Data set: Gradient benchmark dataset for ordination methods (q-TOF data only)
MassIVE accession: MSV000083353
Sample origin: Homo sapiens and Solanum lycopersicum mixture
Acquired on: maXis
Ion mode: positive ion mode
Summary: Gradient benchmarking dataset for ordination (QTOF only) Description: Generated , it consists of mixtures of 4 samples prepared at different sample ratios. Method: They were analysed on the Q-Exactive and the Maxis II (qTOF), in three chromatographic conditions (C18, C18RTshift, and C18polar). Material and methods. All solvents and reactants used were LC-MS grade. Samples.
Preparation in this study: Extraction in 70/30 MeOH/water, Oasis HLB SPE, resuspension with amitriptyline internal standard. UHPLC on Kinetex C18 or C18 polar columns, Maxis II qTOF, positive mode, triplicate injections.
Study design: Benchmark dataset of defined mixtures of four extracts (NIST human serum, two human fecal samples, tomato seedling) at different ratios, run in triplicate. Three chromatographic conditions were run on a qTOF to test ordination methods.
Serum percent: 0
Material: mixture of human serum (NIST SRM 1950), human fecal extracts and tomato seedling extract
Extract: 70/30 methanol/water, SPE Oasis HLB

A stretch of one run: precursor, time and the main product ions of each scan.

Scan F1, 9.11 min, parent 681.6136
strong (>30%): 323.295 135.118 287.275 121.102 95.087 305.285 109.102 149.134
medium (5-30%): 175.150 147.119 161.134 324.300 205.196 123.118 107.087 191.181 133.103 163.150 93.071 189.166 177.165 105.071 137.134 97.102 288.279 119.087 151.150 306.289

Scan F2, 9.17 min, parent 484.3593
strong (>30%): 321.277 322.280
medium (5-30%): 148.995 186.064 130.997 165.095 319.272 229.145 166.098

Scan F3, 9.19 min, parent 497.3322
strong (>30%): 155.013
medium (5-30%): 98.984 229.053 100.993 173.029 166.925 373.225
weak (<5%): 163.038 156.019 240.135 165.098 77.041 355.212

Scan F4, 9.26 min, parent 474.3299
strong (>30%): 196.062 178.051
medium (5-30%): 160.042 197.068 134.061
weak (<5%): 132.047 153.043 179.056

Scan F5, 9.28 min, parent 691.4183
strong (>30%): 377.267
medium (5-30%): 281.176 519.292 184.076 513.355 307.224 413.181 378.258 622.029 520.295 149.137 514.364 337.276 335.256 337.098 233.189 207.146 123.116 215.180 107.089 229.150 308.231 377.219 120.088 249.149 540.002
weak (<5%): 109.105 195.097

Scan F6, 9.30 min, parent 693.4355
strong (>30%): 691.401 513.358 281.178 307.228 519.291
medium (5-30%): 514.363 171.119 413.182 107.088 121.102 520.297 215.187 377.265 147.119 622.039 207.144 378.272 173.135 189.126 308.230 337.108 233.185 691.303 135.118 282.177 147.081 95.089 177.094

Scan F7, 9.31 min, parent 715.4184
strong (>30%): 377.265 491.257 184.077 465.209
medium (5-30%): 713.413 390.294 196.067 306.274 492.267 307.240 335.254 363.281 445.215 351.137 365.143

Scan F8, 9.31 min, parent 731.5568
strong (>30%): 377.266
medium (5-30%): 378.266 184.074
weak (<5%): 451.153 377.207 157.115 350.174

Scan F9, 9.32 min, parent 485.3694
strong (>30%): 321.276
medium (5-30%): 322.280 186.967 323.274 195.098 149.135 235.069 187.074 209.087 203.184 337.197 334.150 108.091 247.080 313.832 274.939

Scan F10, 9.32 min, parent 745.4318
strong (>30%): 519.290 467.195 165.093 335.262
medium (5-30%): 336.164 391.250 357.285 127.045 377.196 438.121 141.093 372.008 189.990 405.307 520.299 161.139

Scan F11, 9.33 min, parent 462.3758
strong (>30%): 165.092
medium (5-30%): 164.085 166.096 426.355 205.128
weak (<5%): 203.106 155.012 121.101 444.362 177.093 191.108 137.094 109.101 107.088 179.109 177.167

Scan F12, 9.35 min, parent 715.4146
strong (>30%): 491.262 465.209
medium (5-30%): 492.266 307.229 247.132 466.211 553.346 299.120
weak (<5%): 243.087 535.342 493.271 491.207 97.029 469.281 109.026 465.148 159.118 389.201 105.070 467.215 173.131 441.218 203.050 281.100 308.229 121.100 171.117 470.283

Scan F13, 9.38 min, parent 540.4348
strong (>30%): 340.321 283.266
medium (5-30%): 341.324 123.120 284.267 102.093 366.338 256.263 163.116 342.327 81.071
weak (<5%): 295.198 299.118 367.338 300.282 313.279 283.156 263.076 263.100 191.109 225.047

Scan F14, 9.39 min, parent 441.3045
strong (>30%): 441.299
medium (5-30%): 98.976 116.986 165.096 335.190 155.012 135.119 181.086 281.124 313.280 341.244 134.986 321.205

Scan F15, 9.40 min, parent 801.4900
strong (>30%): 411.202 491.269 412.209 413.199 333.208
medium (5-30%): 259.240 189.109 277.259 244.141 447.189 551.263 377.259 492.269 335.151 193.202 95.022 414.194 799.469 391.199 96.080 175.989 255.063 259.046 317.213 571.892 447.359 348.175 798.442

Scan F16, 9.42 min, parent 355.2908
strong (>30%): 95.087 93.071 121.103 135.118 91.055 109.103 119.087 107.089 105.070 133.101 147.119
medium (5-30%): 149.138 177.168 175.152 161.132 277.251 79.050 163.146 123.116 189.165 259.245 122.111 353.362 125.095 96.091 81.071 137.139 160.102

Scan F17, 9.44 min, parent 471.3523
strong (>30%): 321.277 322.278 196.061
medium (5-30%): 213.091 469.319 123.044 178.050 151.080 389.090 117.073

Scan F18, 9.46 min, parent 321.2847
strong (>30%): 95.086 91.056 107.087 105.071 109.103 93.071 133.102 113.061
medium (5-30%): 119.086 131.087 147.118 121.103 81.069 145.103 123.117 135.118 95.050 79.056 97.066 149.135 175.152 159.118 117.073 109.066 92.060 87.043 173.129 187.151

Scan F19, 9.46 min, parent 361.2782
strong (>30%): 361.273 98.977
medium (5-30%): 116.987 134.997 189.118 153.010 149.136 138.134 142.981 177.120 168.118
weak (<5%): 122.111 171.128 95.090 359.214 321.283 108.096

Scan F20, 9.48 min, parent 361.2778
strong (>30%): 98.976
medium (5-30%): 134.999 102.972 119.091 116.988 189.124 121.104 107.091 99.983 243.126 109.093 198.131 81.028 112.994 161.082 137.077 335.240 192.914 100.969 153.004 156.116 358.759 289.166 91.056 162.015 199.026 191.131 255.061

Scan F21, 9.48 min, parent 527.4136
strong (>30%): 189.124 198.129 358.265 377.235
medium (5-30%): 98.976 358.767 378.240 321.279 116.988 335.227 134.997 359.269
weak (<5%): 199.130 359.221 95.088 377.187 190.127 135.117 232.063 200.126 123.120 191.116 336.224 109.105 360.246 177.130 95.075 153.007

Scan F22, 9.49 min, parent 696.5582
strong (>30%): 361.272 358.264 358.766
medium (5-30%): 198.129 189.124 362.274 359.267 377.237
weak (<5%): 359.767

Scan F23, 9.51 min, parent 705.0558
strong (>30%): 358.264 358.766 198.129 189.125 367.282
medium (5-30%): 377.237 362.275 393.207 395.208 363.278 321.281 361.272 359.268 366.261 378.239 368.291
weak (<5%): 235.144 241.037 109.103 396.219 364.282 368.248 263.242 303.266 397.212 703.405 394.213 366.765

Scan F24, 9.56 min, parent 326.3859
strong (>30%): 186.224
medium (5-30%): 246.908 263.905 93.076 143.086 155.025 187.131

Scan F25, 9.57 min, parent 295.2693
strong (>30%): 113.060 95.052
medium (5-30%): 114.070 97.067 105.072 93.072 98.978 109.100 147.958 172.968 180.094
weak (<5%): 148.081 213.110 110.070 107.086 278.014

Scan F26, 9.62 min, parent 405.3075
strong (>30%): 151.077
medium (5-30%): 191.109 152.078
weak (<5%): 123.083 150.068 205.125 188.108 202.129 153.083 176.083 177.092 190.134 386.280 124.085

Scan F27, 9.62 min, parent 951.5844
strong (>30%): 335.258 529.391
medium (5-30%): 336.261 269.174 569.425 413.212 229.144 173.043 530.387 309.202 609.453 673.431 713.459 235.170 109.103 261.218 771.512 105.075 453.256 81.073 610.446 257.195 173.138 159.116 189.166 318.254 531.367 275.164

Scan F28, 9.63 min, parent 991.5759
strong (>30%): 991.563
medium (5-30%): 681.353
weak (<5%): 682.354 713.345 714.353 829.516 681.287 97.029

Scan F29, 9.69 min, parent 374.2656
strong (>30%): 337.206 338.211 319.196
medium (5-30%): 95.086 355.211 131.003 119.087 105.072 145.102 149.016 107.087 93.072 133.105 167.022 147.119 320.203 197.128 157.106 169.102 121.066 86.047 191.019 131.085 181.107 161.132 136.038 159.118
weak (<5%): 109.106

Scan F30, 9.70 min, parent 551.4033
strong (>30%): 337.206
medium (5-30%): 197.123 338.209 167.024 319.197 393.233 263.238 149.014 355.215 374.261 131.005 374.754 339.209 109.100 95.087 149.135 135.117 223.050 206.125 337.282 335.164 369.336 175.151
weak (<5%): 147.120 320.202 112.992 360.226 319.148
